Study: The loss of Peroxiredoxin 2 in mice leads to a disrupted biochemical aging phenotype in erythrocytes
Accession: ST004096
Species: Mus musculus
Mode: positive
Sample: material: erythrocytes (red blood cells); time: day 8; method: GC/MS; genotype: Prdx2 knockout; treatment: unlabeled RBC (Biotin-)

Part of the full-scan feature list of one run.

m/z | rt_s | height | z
249.1 | 995 | 8.9e4 | -
265.9 | 995 | 7.1e4 | -
163.1 | 995 | 6.4e4 | -
280.2 | 996 | 1.2e5 | -
190.4 | 996 | 7.1e4 | -
210.0 | 996 | 6.6e4 | -
146.1 | 996 | 6.4e4 | -
72.1 | 996 | 1.3e5 | -
197.2 | 996 | 6.6e4 | -
89.0 | 996 | 6.4e4 | -
223.2 | 996 | 6.1e4 | -
205.3 | 997 | 1.2e5 | -
119.0 | 997 | 7.4e4 | -
430.2 | 998 | 1.1e5 | -
356.2 | 998 | 8.2e4 | -
401.0 | 998 | 8.2e4 | -
146.3 | 998 | 8.8e4 | -
59.1 | 998 | 7.0e4 | -
206.0 | 998 | 3.2e5 | -
340.3 | 998 | 8.9e4 | -
134.2 | 998 | 6.7e4 | -
203.9 | 999 | 7.1e4 | -
325.3 | 999 | 1.1e5 | -
102.9 | 999 | 6.4e4 | -
266.0 | 999 | 6.3e4 | -
190.2 | 999 | 7.6e4 | -
328.1 | 999 | 6.3e4 | -
326.3 | 1000 | 7.3e4 | -
177.1 | 1001 | 1.2e5 | -
248.5 | 1001 | 7.6e4 | -
117.1 | 1001 | 6.8e4 | -
204.3 | 1001 | 6.7e4 | -
431.2 | 1001 | 7.2e4 | -
72.4 | 1001 | 1.5e5 | -
55.1 | 1001 | 6.7e4 | -
355.1 | 1002 | 1.6e5 | -
219.2 | 1002 | 7.2e4 | -
417.2 | 1002 | 6.2e4 | -
355.3 | 1002 | 1.2e5 | -
96.5 | 1002 | 1.0e5 | -
119.1 | 1002 | 8.6e4 | -
401.1 | 1003 | 8.4e4 | -
279.3 | 1003 | 6.4e4 | -
192.5 | 1004 | 1.8e5 | -
72.4 | 1004 | 1.6e5 | -
77.0 | 1004 | 7.3e4 | -
203.1 | 1004 | 7.1e4 | -
145.1 | 1004 | 7.1e4 | -
146.1 | 1004 | 1.0e5 | -
132.7 | 1005 | 1.8e5 | -
251.1 | 1005 | 6.9e4 | -
121.2 | 1005 | 6.2e4 | -
280.5 | 1005 | 1.1e5 | -
253.2 | 1005 | 7.2e4 | -
149.1 | 1005 | 9.2e4 | 1
190.2 | 1005 | 9.2e4 | -
339.5 | 1005 | 7.3e4 | -
204.2 | 1006 | 7.5e4 | -
357.1 | 1006 | 6.1e4 | 1
343.1 | 1006 | 1.1e5 | -
415.1 | 1006 | 9.3e4 | -
149.4 | 1006 | 6.9e4 | -
339.0 | 1006 | 6.6e4 | -
269.1 | 1006 | 6.3e4 | -
72.1 | 1007 | 9.4e4 | -
132.2 | 1007 | 7.2e4 | -
431.1 | 1007 | 6.6e4 | -
119.2 | 1007 | 7.9e4 | -
203.2 | 1007 | 6.4e4 | -
176.1 | 1007 | 6.9e4 | -
280.2 | 1008 | 7.9e4 | -
328.3 | 1008 | 7.0e4 | -
325.0 | 1008 | 2.1e5 | -
77.1 | 1009 | 9.4e4 | -
250.9 | 1009 | 8.1e4 | -
179.1 | 1009 | 6.5e4 | -
135.2 | 1009 | 6.5e4 | -
401.1 | 1009 | 6.6e4 | -
268.2 | 1009 | 6.4e4 | -
205.4 | 1009 | 1.7e5 | -
429.2 | 1010 | 1.5e5 | -
417.3 | 1010 | 7.9e4 | -
132.6 | 1010 | 7.9e4 | -
266.3 | 1010 | 8.1e4 | -
284.1 | 1010 | 6.7e4 | -
249.1 | 1010 | 1.2e5 | -
118.9 | 1010 | 7.8e4 | -
194.1 | 1010 | 7.1e4 | -
327.1 | 1010 | 1.7e5 | -
193.2 | 1010 | 1.4e5 | -
324.6 | 1010 | 1.1e5 | -
95.2 | 1011 | 6.9e4 | -
145.5 | 1011 | 7.0e4 | -
72.4 | 1012 | 2.5e5 | -
340.4 | 1012 | 9.4e4 | -
190.2 | 1012 | 1.0e5 | -
55.2 | 1012 | 6.7e4 | -
279.0 | 1012 | 6.1e4 | -
283.1 | 1014 | 2.2e5 | -
204.6 | 1014 | 1.0e5 | -
177.1 | 1014 | 1.1e5 | -
295.1 | 1014 | 7.4e4 | -
400.9 | 1014 | 6.9e4 | -
503.2 | 1014 | 6.8e4 | -
95.6 | 1015 | 9.6e4 | -
504.2 | 1015 | 7.4e4 | 1
133.8 | 1016 | 6.5e4 | -
146.5 | 1016 | 1.7e5 | -
72.0 | 1016 | 1.1e5 | -
135.0 | 1016 | 7.0e4 | -
295.1 | 1017 | 6.9e4 | -
145.8 | 1017 | 6.2e4 | -
340.4 | 1017 | 8.5e4 | -
190.4 | 1017 | 1.0e5 | -
78.2 | 1017 | 6.4e4 | -
248.6 | 1017 | 6.4e4 | -
268.2 | 1018 | 7.1e4 | -
326.6 | 1018 | 9.6e4 | -
431.2 | 1018 | 7.1e4 | -
280.3 | 1018 | 1.4e5 | -
219.1 | 1018 | 8.1e4 | -
324.7 | 1019 | 6.7e4 | -
205.7 | 1019 | 2.2e5 | -
251.0 | 1019 | 8.5e4 | -
222.3 | 1019 | 6.9e4 | -
178.3 | 1019 | 6.4e4 | -
429.3 | 1020 | 1.0e5 | -
430.1 | 1020 | 9.5e4 | -
149.1 | 1020 | 8.9e4 | -
221.2 | 1020 | 1.4e5 | -
205.1 | 1020 | 1.4e5 | -
279.1 | 1020 | 8.8e4 | -
328.0 | 1020 | 7.8e4 | -
163.1 | 1020 | 7.9e4 | -
96.8 | 1020 | 7.6e4 | -
356.1 | 1020 | 6.6e4 | -
268.3 | 1021 | 6.7e4 | -
401.2 | 1021 | 7.6e4 | -
118.7 | 1021 | 8.1e4 | -
264.6 | 1021 | 6.3e4 | -
415.2 | 1022 | 1.2e5 | 1
74.7 | 1022 | 8.9e4 | -
133.0 | 1022 | 2.3e5 | 1
343.1 | 1022 | 1.1e5 | -
72.3 | 1022 | 2.5e5 | -
325.3 | 1023 | 1.2e5 | -
193.1 | 1023 | 2.8e5 | -
190.6 | 1024 | 1.3e5 | -
268.1 | 1024 | 9.0e4 | -
248.8 | 1024 | 8.6e4 | -
429.1 | 1024 | 1.5e5 | -
210.2 | 1024 | 7.0e4 | -
431.2 | 1024 | 6.6e4 | -
145.1 | 1024 | 6.2e4 | -
326.0 | 1024 | 9.3e4 | -
343.3 | 1024 | 7.2e4 | -
222.3 | 1024 | 6.8e4 | -
250.0 | 1024 | 6.3e4 | -
135.0 | 1025 | 8.2e4 | -
280.2 | 1025 | 8.1e4 | -
103.1 | 1025 | 8.1e4 | -
59.1 | 1025 | 7.5e4 | -
253.1 | 1025 | 7.0e4 | -
96.8 | 1025 | 7.3e4 | -
356.3 | 1025 | 6.4e4 | -
146.0 | 1025 | 9.0e4 | -
131.2 | 1025 | 7.3e4 | -
295.0 | 1026 | 6.8e4 | -
55.2 | 1026 | 7.7e4 | -
311.4 | 1026 | 7.0e4 | -
248.9 | 1026 | 6.3e4 | -
72.3 | 1027 | 2.7e5 | -
177.2 | 1027 | 8.7e4 | -
357.1 | 1027 | 7.8e4 | -
429.7 | 1027 | 6.9e4 | -
324.8 | 1028 | 1.3e5 | -
179.1 | 1028 | 7.5e4 | -
415.0 | 1028 | 9.6e4 | -
219.1 | 1028 | 6.5e4 | -
265.1 | 1028 | 1.2e5 | -
354.8 | 1028 | 9.2e4 | -
220.8 | 1028 | 1.2e5 | -
328.2 | 1028 | 6.1e4 | -
267.9 | 1029 | 1.0e5 | -
249.1 | 1029 | 8.4e4 | -
72.0 | 1029 | 6.7e4 | -
280.4 | 1029 | 2.0e5 | -
163.0 | 1030 | 7.4e4 | -
415.2 | 1030 | 9.5e4 | -
194.1 | 1030 | 6.4e4 | -
77.0 | 1030 | 7.2e4 | -
59.1 | 1030 | 7.1e4 | -
205.4 | 1031 | 1.4e5 | -
96.9 | 1031 | 7.3e4 | -
399.1 | 1031 | 6.3e4 | -
134.1 | 1032 | 7.3e4 | -
203.0 | 1032 | 6.3e4 | -
134.8 | 1032 | 8.5e4 | -
280.3 | 1032 | 1.5e5 | -
118.6 | 1032 | 9.5e4 | -
251.1 | 1033 | 7.6e4 | -
266.3 | 1033 | 8.9e4 | -
430.2 | 1033 | 7.7e4 | -
59.1 | 1033 | 6.2e4 | -
190.3 | 1033 | 8.3e4 | -
163.0 | 1033 | 6.2e4 | -
145.0 | 1033 | 8.4e4 | -
149.0 | 1034 | 7.8e4 | -
269.2 | 1034 | 7.3e4 | -
97.1 | 1034 | 7.0e4 | -
72.4 | 1034 | 3.0e5 | -
265.1 | 1034 | 1.1e5 | -
145.6 | 1034 | 6.5e4 | -
205.2 | 1035 | 1.5e5 | -
72.0 | 1035 | 1.3e5 | -
239.1 | 1035 | 6.2e4 | -
280.3 | 1036 | 1.4e5 | -
192.1 | 1036 | 1.2e5 | -
76.8 | 1036 | 9.5e4 | -
266.2 | 1036 | 1.1e5 | -
220.8 | 1036 | 9.6e4 | -
222.1 | 1036 | 7.1e4 | -
354.7 | 1036 | 9.7e4 | -
416.1 | 1036 | 6.4e4 | -
131.9 | 1036 | 6.4e4 | -
430.2 | 1037 | 7.9e4 | -
205.8 | 1037 | 2.1e5 | -
96.1 | 1037 | 2.7e5 | -
324.7 | 1037 | 1.1e5 | -
326.4 | 1037 | 8.0e4 | -
132.4 | 1037 | 8.1e4 | -
133.5 | 1038 | 1.5e5 | -
177.0 | 1038 | 9.1e4 | -
194.2 | 1038 | 8.9e4 | -
146.5 | 1038 | 8.2e4 | -
71.3 | 1038 | 7.7e4 | -
415.2 | 1038 | 1.0e5 | -
190.4 | 1038 | 9.8e4 | -
189.1 | 1038 | 6.9e4 | -
204.9 | 1038 | 1.0e5 | -
268.1 | 1038 | 6.3e4 | -
431.2 | 1039 | 6.9e4 | -
148.9 | 1039 | 8.2e4 | -
103.1 | 1039 | 6.3e4 | -
342.7 | 1040 | 1.2e5 | -
340.3 | 1040 | 7.4e4 | -
401.2 | 1040 | 6.7e4 | -
135.3 | 1040 | 8.3e4 | -
430.2 | 1040 | 6.8e4 | -
117.1 | 1040 | 7.1e4 | -
149.3 | 1040 | 8.5e4 | -
355.1 | 1041 | 1.5e5 | -
280.3 | 1041 | 1.3e5 | -
193.9 | 1041 | 1.1e5 | -
145.4 | 1041 | 6.2e4 | -
324.2 | 1041 | 6.1e4 | -
328.0 | 1041 | 7.8e4 | -
96.9 | 1041 | 8.7e4 | -
279.6 | 1042 | 7.6e4 | -
220.8 | 1042 | 1.4e5 | -
59.0 | 1042 | 9.6e4 | -
148.1 | 1042 | 1.9e5 | -
205.4 | 1042 | 1.5e5 | -
146.4 | 1042 | 9.0e4 | -
325.0 | 1043 | 1.8e5 | -
280.4 | 1043 | 1.2e5 | -
57.1 | 1043 | 7.0e4 | -
308.5 | 1043 | 7.3e4 | -
190.2 | 1043 | 7.0e4 | -
203.1 | 1043 | 6.4e4 | -
129.0 | 1044 | 1.3e5 | -
132.7 | 1044 | 1.2e5 | -
279.0 | 1044 | 6.3e4 | -
266.8 | 1044 | 1.3e5 | -
103.0 | 1044 | 6.3e4 | -
133.0 | 1044 | 2.1e5 | 1
194.2 | 1044 | 8.9e4 | -
163.1 | 1044 | 6.9e4 | -
339.4 | 1044 | 6.8e4 | -
55.2 | 1044 | 7.0e4 | -
197.2 | 1045 | 7.1e4 | -
266.1 | 1045 | 6.8e4 | -
401.2 | 1045 | 6.1e4 | -
356.2 | 1045 | 7.6e4 | -
327.1 | 1045 | 1.8e5 | -
283.1 | 1046 | 1.8e5 | -
135.1 | 1046 | 1.1e5 | -
204.4 | 1046 | 8.2e4 | -
429.3 | 1046 | 1.1e5 | -
190.6 | 1046 | 9.8e4 | -
203.4 | 1046 | 6.2e4 | -
72.2 | 1046 | 2.2e5 | -
415.1 | 1046 | 9.4e4 | -
146.2 | 1047 | 1.5e5 | -
399.0 | 1047 | 7.7e4 | -
340.6 | 1047 | 1.3e5 | -
206.0 | 1047 | 2.5e5 | -
210.3 | 1047 | 7.7e4 | -
149.4 | 1047 | 7.1e4 | -
147.2 | 1047 | 3.1e5 | -
192.1 | 1047 | 1.1e5 | -
130.9 | 1047 | 7.6e4 | -
163.2 | 1047 | 7.0e4 | -
95.1 | 1047 | 6.6e4 | -
148.8 | 1048 | 7.7e4 | -
205.4 | 1048 | 1.3e5 | -
324.7 | 1048 | 7.9e4 | -
129.1 | 1048 | 6.5e4 | -
149.1 | 1048 | 8.9e4 | -
280.3 | 1048 | 1.5e5 | -
146.4 | 1048 | 8.2e4 | -
133.1 | 1049 | 2.2e5 | -
78.1 | 1049 | 7.5e4 | -
179.1 | 1049 | 6.4e4 | -
220.8 | 1049 | 9.9e4 | -
134.1 | 1049 | 6.9e4 | -
131.3 | 1049 | 6.4e4 | -
177.0 | 1049 | 1.1e5 | -
117.0 | 1049 | 6.6e4 | -
81.1 | 1049 | 6.6e4 | -
148.2 | 1050 | 8.5e4 | -
210.2 | 1050 | 8.5e4 | -
55.1 | 1050 | 7.7e4 | -
266.1 | 1050 | 6.2e4 | -
264.4 | 1050 | 6.5e4 | -
295.0 | 1050 | 6.3e4 | -
165.0 | 1051 | 6.6e4 | -
59.1 | 1051 | 7.1e4 | -
280.4 | 1051 | 1.3e5 | -
97.0 | 1051 | 6.9e4 | -
57.1 | 1051 | 6.6e4 | -
251.1 | 1051 | 7.7e4 | 1
132.7 | 1052 | 1.6e5 | -
249.1 | 1052 | 9.7e4 | -
325.5 | 1052 | 9.2e4 | -
95.7 | 1052 | 2.2e5 | -
221.2 | 1052 | 1.7e5 | -
96.7 | 1052 | 8.7e4 | -
266.3 | 1052 | 8.3e4 | -
190.0 | 1053 | 6.9e4 | -
88.0 | 1053 | 6.6e4 | -
343.1 | 1053 | 1.1e5 | -
430.2 | 1053 | 8.8e4 | -
356.1 | 1053 | 6.5e4 | -
429.4 | 1053 | 1.1e5 | -
210.2 | 1053 | 8.6e4 | -
194.0 | 1053 | 7.8e4 | -
279.4 | 1054 | 8.1e4 | -
162.9 | 1054 | 8.1e4 | -
146.6 | 1054 | 1.3e5 | -
340.0 | 1054 | 7.8e4 | -
59.1 | 1055 | 6.6e4 | -
401.1 | 1055 | 6.3e4 | -
71.7 | 1055 | 6.3e4 | -
219.1 | 1055 | 6.2e4 | -
78.1 | 1055 | 6.6e4 | -
132.5 | 1056 | 7.0e4 | -
55.1 | 1056 | 6.9e4 | -
119.1 | 1056 | 8.5e4 | -
97.0 | 1056 | 7.5e4 | -
117.1 | 1056 | 7.2e4 | -
72.2 | 1056 | 1.4e5 | -
280.0 | 1056 | 1.0e5 | -
132.1 | 1056 | 9.7e4 | -
221.1 | 1056 | 1.2e5 | -
145.2 | 1056 | 6.6e4 | -
205.0 | 1057 | 1.2e5 | -
118.8 | 1057 | 7.2e4 | -
340.2 | 1057 | 6.4e4 | -
95.4 | 1057 | 1.1e5 | -
399.1 | 1057 | 6.4e4 | -
179.1 | 1057 | 6.2e4 | -
205.4 | 1058 | 1.7e5 | -
249.0 | 1058 | 8.6e4 | -
192.0 | 1058 | 6.9e4 | -
193.1 | 1058 | 2.5e5 | -
190.4 | 1058 | 1.3e5 | -
357.2 | 1058 | 6.6e4 | -
189.2 | 1058 | 6.6e4 | -
133.3 | 1059 | 9.6e4 | -
135.1 | 1059 | 7.3e4 | -
327.0 | 1059 | 1.8e5 | 1
430.2 | 1059 | 8.5e4 | -
96.9 | 1059 | 7.3e4 | -
163.0 | 1059 | 6.3e4 | -
239.1 | 1059 | 6.1e4 | 1
204.5 | 1059 | 7.2e4 | -
221.2 | 1060 | 1.9e5 | -
343.1 | 1060 | 9.8e4 | -
266.1 | 1060 | 6.9e4 | -
102.9 | 1060 | 6.2e4 | -
55.1 | 1060 | 9.0e4 | -
146.4 | 1060 | 6.4e4 | -
326.1 | 1060 | 8.2e4 | -
266.8 | 1060 | 7.8e4 | -
222.2 | 1060 | 6.3e4 | -
210.1 | 1061 | 1.0e5 | -
430.3 | 1061 | 1.0e5 | 1
145.9 | 1061 | 6.3e4 | -
251.1 | 1062 | 6.9e4 | -
